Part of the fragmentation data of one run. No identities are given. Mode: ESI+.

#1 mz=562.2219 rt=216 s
446.923:100%
514.983:68%
503.967:67%
486.954:63%
528.943:27%
447.903:24%
515.936:23%
487.956:21%
544.918:19%
504.904:17%
543.960:17%
485.972:15%
546.950:15%
457.006:13%
470.951:11%
496.920:9%
526.968:9%
463.871:9%

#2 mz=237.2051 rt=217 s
192.995:100%
137.056:54%
148.988:41%
139.023:28%
111.047:23%
164.994:14%
147.068:13%
150.952:8%
119.073:7%
191.004:7%
155.032:7%
174.911:7%
109.054:6%
200.965:6%
125.027:6%
163.112:5%
167.039:5%
123.104:5%

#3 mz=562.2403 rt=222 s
446.956:100%
514.948:80%
486.983:73%
503.943:70%
543.953:28%
447.963:28%
528.953:26%
515.981:22%
504.956:22%
487.931:20%
442.919:17%
484.975:17%
470.960:15%
456.967:15%
496.903:14%
544.945:12%
546.898:12%
485.953:11%

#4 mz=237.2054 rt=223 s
193.034:100%
137.063:53%
149.002:45%
147.005:21%
139.020:20%
119.054:18%
165.004:13%
150.971:12%
111.085:11%
181.096:11%
109.072:10%
179.079:10%
190.985:9%
167.060:9%
163.054:9%
145.045:7%
121.019:6%
178.855:4%

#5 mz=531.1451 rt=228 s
277.018:100%
275.008:71%
474.998:57%
276.020:48%
279.025:9%
277.997:8%
486.988:6%
459.020:5%
487.958:4%

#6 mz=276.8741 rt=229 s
231.991:100%
230.967:67%
229.077:21%
274.945:16%
246.962:10%
233.015:10%
257.084:8%
151.178:6%
234.092:6%
227.147:5%
202.934:5%
143.928:4%
200.179:4%

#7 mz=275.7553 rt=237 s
230.933:100%
231.983:85%
256.966:64%
175.022:53%
258.159:48%
232.991:46%
248.928:44%
107.022:33%
194.992:31%
221.053:28%
265.803:27%
181.897:26%
238.178:25%
247.036:24%
205.052:23%
212.874:22%
145.041:21%
252.763:20%

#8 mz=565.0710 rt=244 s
326.989:100%
260.995:52%
310.996:46%
276.984:17%
327.993:17%
503.137:10%
262.047:6%
263.039:5%
312.011:5%
325.075:5%
504.027:4%
279.118:4%
324.052:3%
328.903:3%
501.957:3%
547.123:3%
529.972:3%

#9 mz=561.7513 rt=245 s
263.054:100%
325.007:38%
307.073:36%
542.968:33%
524.632:25%
541.966:24%
309.048:18%
320.109:17%
264.014:16%
323.023:15%
499.063:15%
279.049:15%
544.924:14%
543.869:14%
275.071:12%
517.978:12%
525.678:9%
221.115:9%

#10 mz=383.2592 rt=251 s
221.031:100%
205.065:59%
222.000:12%
223.057:11%
263.028:9%
206.090:7%
177.092:4%
305.014:4%
365.050:3%

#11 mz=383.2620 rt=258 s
221.023:100%
205.077:53%
222.040:12%
223.052:11%
262.979:8%
206.051:6%
365.053:6%
177.047:4%

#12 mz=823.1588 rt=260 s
423.043:100%
785.919:28%
804.905:20%
760.007:14%
758.864:13%
775.878:12%
677.825:10%
584.145:10%
757.996:10%
784.883:9%
393.107:9%
804.524:9%
803.057:9%
776.986:9%
568.705:9%
611.176:9%
779.977:8%
609.989:8%

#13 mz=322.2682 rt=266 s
304.098:100%
303.021:20%
142.086:18%
259.042:13%
140.038:13%
305.093:12%
260.930:9%
244.107:9%
260.192:8%
124.042:8%
292.921:8%
143.032:8%
152.866:7%
305.927:7%
262.112:7%
290.891:7%
235.005:7%
264.972:7%

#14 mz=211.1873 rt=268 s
193.141:100%
135.090:81%
153.028:61%
191.073:55%
162.991:41%
166.965:33%
149.035:25%
123.115:16%
150.983:9%
147.053:8%
192.209:8%
181.146:6%

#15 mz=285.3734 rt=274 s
205.058:100%
237.064:66%
223.048:63%
219.049:49%
267.026:24%
183.039:21%
195.066:21%
225.052:18%
249.059:17%
205.967:16%
139.035:11%
141.053:9%
197.019:8%
224.050:7%
181.022:7%
207.071:6%
220.055:5%
241.015:5%

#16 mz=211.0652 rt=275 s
167.080:100%
149.093:56%
191.058:45%
135.048:20%
163.025:17%
147.050:7%
176.967:7%
168.029:7%
201.022:7%
164.999:6%
150.001:6%
192.177:6%
175.094:5%
193.002:5%
145.086:5%
119.018:5%
105.139:5%
131.059:4%

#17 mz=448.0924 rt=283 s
342.970:100%
211.037:50%
193.016:36%
344.065:33%
151.068:29%
287.003:28%
424.963:24%
341.980:23%
413.147:21%
165.003:20%
426.467:17%
340.983:17%
403.097:16%
425.460:15%
419.055:15%
306.979:13%
320.964:11%
431.119:10%

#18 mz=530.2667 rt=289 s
454.982:100%
414.955:86%
511.983:70%
512.966:58%
471.952:57%
478.982:56%
493.967:47%
454.016:30%
415.937:27%
495.020:24%
456.005:22%
438.961:20%
513.996:20%
472.952:15%
278.945:13%
293.034:12%
479.962:12%
511.004:8%

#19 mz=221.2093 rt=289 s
111.072:100%
193.027:53%
177.085:25%
203.036:23%
124.999:20%
137.037:19%
165.000:18%
147.181:12%
156.945:12%
191.043:11%
161.209:11%
175.065:10%
179.959:9%
123.136:8%
178.927:6%
152.872:6%
169.084:6%
148.959:5%

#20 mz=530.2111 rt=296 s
512.005:100%
454.975:97%
414.964:83%
493.997:74%
512.986:69%
471.978:59%
478.965:51%
453.974:37%
438.988:36%
455.964:28%
415.960:27%
495.034:26%
472.985:23%
479.950:18%
278.910:14%
221.072:11%
525.417:11%
510.999:10%

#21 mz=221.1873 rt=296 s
111.022:100%
193.063:79%
202.971:37%
177.011:33%
164.979:25%
159.053:15%
191.052:14%
136.978:10%
179.021:9%
125.031:8%
175.046:6%
123.008:4%

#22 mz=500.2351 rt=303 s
261.017:100%
443.025:68%
444.033:17%
262.029:11%

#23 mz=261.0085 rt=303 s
217.002:100%
245.991:70%
243.079:61%
190.022:38%
198.897:34%
125.052:33%
176.960:30%
188.178:25%
165.146:21%
214.865:14%
218.924:7%

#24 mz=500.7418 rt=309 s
443.042:100%
261.029:97%
445.063:86%
444.067:21%
263.063:16%
262.017:13%
484.063:8%
380.024:8%
379.083:5%
368.187:5%
483.063:4%
387.034:4%
480.987:4%
227.102:4%

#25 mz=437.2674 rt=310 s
419.106:100%
347.088:32%
420.104:22%
329.064:16%
185.030:14%
257.060:12%
401.109:12%
348.110:8%
259.071:7%
375.123:5%
275.038:4%

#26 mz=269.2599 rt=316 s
251.070:100%
209.089:76%
207.055:55%
141.032:47%
225.070:39%
233.010:31%
219.040:26%
165.072:20%
175.083:14%
252.129:12%
179.064:11%
208.012:9%
194.987:8%
111.085:7%
193.070:7%
181.020:7%
210.145:7%
191.050:6%

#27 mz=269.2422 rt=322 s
251.067:100%
139.066:54%
221.076:50%
207.083:48%
209.063:45%
205.072:42%
249.071:40%
141.056:28%
233.046:27%
225.088:26%
219.052:23%
165.076:16%
223.068:16%
193.092:16%
181.078:12%
177.084:11%
175.077:9%
237.099:9%

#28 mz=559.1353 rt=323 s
291.067:100%
292.055:19%
293.076:18%
289.078:12%
521.930:5%
290.063:4%
541.029:4%
540.013:4%
500.113:3%
497.014:3%
542.086:3%

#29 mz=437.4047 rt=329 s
419.109:100%
347.114:61%
420.100:17%
257.080:14%
275.077:13%
348.116:13%
329.134:10%
401.124:10%
185.020:9%

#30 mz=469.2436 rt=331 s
451.200:100%
433.173:56%
452.191:28%
405.181:21%
353.130:19%
423.221:18%
415.190:18%
335.145:17%
387.167:17%
217.106:14%
371.136:13%
434.134:13%
369.176:13%
235.110:9%
339.141:8%
416.174:7%
199.125:7%
291.097:7%

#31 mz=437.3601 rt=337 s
419.100:100%
347.094:44%
401.087:16%
420.160:14%
184.979:12%
418.065:12%
257.059:7%
421.095:6%
277.038:6%
275.128:6%
377.130:5%
279.141:5%
348.000:4%
402.064:4%
329.149:4%
349.108:4%
178.982:3%
375.059:3%

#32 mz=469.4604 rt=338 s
451.156:100%
433.171:55%
453.195:31%
452.152:28%
450.123:28%
415.213:27%
387.111:23%
423.199:19%
353.076:18%
371.152:18%
450.803:18%
405.161:16%
422.181:14%
307.121:13%
434.184:11%
335.096:10%
369.167:10%
413.118:9%

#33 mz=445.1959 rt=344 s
305.044:100%
403.067:36%
141.044:23%
427.081:17%
306.031:15%
263.065:11%
404.084:11%
237.028:5%
428.069:5%
245.048:5%
142.063:4%
286.976:4%
385.062:3%

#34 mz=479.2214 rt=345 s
417.102:100%
435.104:81%
461.121:47%
359.139:24%
443.114:24%
399.143:23%
418.128:22%
459.981:22%
462.109:17%
373.070:16%
355.065:15%
436.083:12%
281.133:10%
337.102:10%
283.037:10%
341.118:9%
393.119:8%
255.102:8%

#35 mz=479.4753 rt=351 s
417.107:100%
435.128:89%
461.113:56%
399.105:53%
373.119:31%
443.114:21%
418.115:20%
355.081:20%
283.068:18%
462.132:17%
357.142:16%
381.153:14%
400.107:14%
309.035:13%
419.073:12%
391.072:12%
460.135:12%
301.030:11%

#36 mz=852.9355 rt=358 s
706.386:100%
707.309:47%
398.285:24%
708.321:12%
399.306:6%

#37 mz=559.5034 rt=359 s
291.048:100%
292.004:12%
293.075:12%

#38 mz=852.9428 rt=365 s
706.382:100%
707.363:40%
398.329:26%
708.316:13%
399.296:4%

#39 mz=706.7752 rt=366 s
560.286:100%
398.250:49%
561.300:46%
287.014:23%
399.270:20%
443.127:13%
689.035:11%
441.049:11%
687.095:10%
663.049:9%
546.096:7%
442.104:7%
380.253:7%
457.077:6%
670.062:6%
689.976:6%
670.944:6%
496.828:5%

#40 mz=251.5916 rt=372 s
233.025:100%
139.034:39%
205.056:36%
173.074:11%
234.048:9%
174.091:8%
177.076:6%
145.086:5%
189.090:5%
201.095:5%
191.071:4%
206.099:4%

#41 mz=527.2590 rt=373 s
275.063:100%
273.057:54%
277.055:32%
276.100:24%
274.061:24%

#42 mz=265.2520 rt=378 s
203.032:100%
247.057:78%
139.036:12%
191.078:7%
177.038:6%
175.056:5%
204.120:4%
248.043:4%

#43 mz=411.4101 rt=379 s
249.094:100%
185.020:42%
202.950:33%
346.148:22%
321.167:20%
393.866:17%
393.148:17%
395.246:16%
250.029:16%
397.240:15%
392.241:14%
388.774:13%
322.241:13%
173.084:11%
291.069:10%
263.960:9%
223.053:8%
264.865:8%

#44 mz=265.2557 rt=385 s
203.066:100%
247.050:71%
139.015:12%
204.066:7%
190.993:5%
177.022:4%
219.041:4%
175.108:4%
248.014:3%

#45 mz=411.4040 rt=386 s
393.129:100%
249.060:100%
392.050:57%
392.898:44%
395.197:44%
367.093:41%
394.217:36%
219.104:31%
217.071:31%
340.930:29%
184.929:29%
282.994:27%
348.158:27%
392.267:24%
183.039:24%
282.121:24%
283.238:23%
233.008:23%

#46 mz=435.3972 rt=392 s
273.055:100%
203.003:98%
255.033:39%
419.132:36%
205.040:32%
257.084:17%
417.200:16%
274.054:13%
375.166:13%
237.064:11%
393.028:11%
418.117:9%
349.134:9%
220.994:8%
395.151:8%
416.029:8%
391.202:8%
307.028:7%

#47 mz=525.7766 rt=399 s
289.004:100%
507.030:71%
507.989:19%
223.059:18%
289.999:14%
290.974:9%
508.994:7%
237.054:6%
441.069:5%
165.050:4%

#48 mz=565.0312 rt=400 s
488.963:100%
261.035:74%
326.969:49%
506.964:43%
489.948:21%
461.027:18%
507.967:17%
508.952:15%
262.033:8%
546.972:8%
242.985:7%
490.969:7%
259.005:7%
479.032:6%
327.962:6%
328.993:4%
308.972:3%
418.951:3%

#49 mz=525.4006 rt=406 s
289.024:100%
507.033:68%
508.024:20%
223.078:18%
290.004:15%
509.170:14%
346.981:12%
291.022:11%
506.204:10%
483.058:10%
275.084:9%
292.985:7%
259.077:7%
469.043:6%
465.068:6%
276.977:6%
219.064:6%
236.998:6%

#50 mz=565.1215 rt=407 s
531.073:100%
513.012:41%
548.106:31%
546.131:27%
530.109:25%
488.977:20%
261.025:19%
545.177:19%
547.127:16%
340.996:15%
506.987:14%
519.037:14%
326.992:12%
397.203:11%
500.988:11%
529.134:11%
502.075:11%
457.884:10%

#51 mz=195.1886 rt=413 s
151.084:100%
135.041:97%
164.932:72%
165.098:36%
160.990:34%
134.053:25%
174.986:6%

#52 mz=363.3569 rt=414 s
301.059:100%
344.987:24%
302.071:20%
344.096:20%
346.147:19%
219.110:18%
303.014:15%
267.022:14%
275.075:12%
320.209:12%
342.024:11%
288.112:11%
350.003:10%
260.178:10%
259.042:10%
233.096:10%
327.196:9%
318.200:9%

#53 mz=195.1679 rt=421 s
161.084:100%
177.090:89%
178.085:74%
152.934:66%
175.159:50%
135.140:47%
147.116:43%
149.021:30%
164.985:21%
125.020:15%
166.923:5%

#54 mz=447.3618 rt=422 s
429.113:100%
237.020:100%
219.025:52%
411.089:37%
430.121:29%
239.048:26%
221.034:19%
256.986:17%
191.027:15%
193.028:14%
163.065:11%
428.169:11%
237.996:10%
305.152:10%
388.051:9%
311.080:9%
387.142:9%
431.083:8%

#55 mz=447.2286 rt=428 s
427.224:100%
409.170:79%
428.202:62%
410.192:34%
429.169:22%
395.107:12%
411.200:9%
430.241:7%
209.112:6%
279.109:4%
395.237:4%
413.057:3%
221.027:3%
236.998:3%
408.246:3%
219.000:3%
204.982:3%

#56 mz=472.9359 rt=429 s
455.145:100%
453.166:94%
437.174:91%
454.170:51%
456.177:36%
419.157:26%
438.151:24%
435.149:22%
436.201:18%
204.998:17%
293.082:10%
309.116:9%
420.119:9%
391.224:9%
235.001:8%
359.165:7%
253.146:7%
349.118:7%

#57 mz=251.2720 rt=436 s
141.032:100%
177.071:29%
175.021:25%
219.141:21%
189.109:21%
232.941:20%
209.057:19%
231.101:18%
111.092:18%
207.008:17%
205.106:17%
173.007:15%
203.057:14%
119.143:14%
139.080:14%
157.149:11%
164.942:10%
174.147:9%

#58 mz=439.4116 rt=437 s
421.210:100%
422.180:55%
420.208:27%
403.202:24%
225.038:21%
297.095:16%
423.267:13%
221.055:9%
299.123:9%
283.081:8%
404.256:8%
227.129:8%
393.261:7%
347.207:7%
247.174:7%
265.070:7%
237.056:6%
261.098:6%

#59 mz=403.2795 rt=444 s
327.108:100%
367.105:99%
341.079:74%
271.042:53%
285.033:26%
347.011:24%
368.100:22%
359.088:17%
342.059:17%
328.079:16%
385.102:16%
311.057:14%
272.041:11%
287.069:11%
283.119:9%
329.056:9%
299.115:8%
323.096:7%

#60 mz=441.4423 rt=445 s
423.216:100%
424.196:69%
405.228:56%
406.154:24%
422.237:17%
271.106:14%
381.240:13%
267.093:12%
387.173:10%
245.124:9%
275.104:9%
425.196:8%
283.176:8%
397.187:8%
279.109:7%
285.146:6%
249.111:6%
335.159:6%

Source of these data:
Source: Fungi
MS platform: amaZon X
Preparation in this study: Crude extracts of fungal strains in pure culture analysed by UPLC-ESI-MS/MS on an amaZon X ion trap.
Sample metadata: material: crude extract of pure fungal culture; setting: root endosphere isolate; method: UPLC-ESI-MS/MS, amaZon X
Project: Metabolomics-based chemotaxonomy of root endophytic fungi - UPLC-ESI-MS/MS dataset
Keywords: Endophytes, Fungi
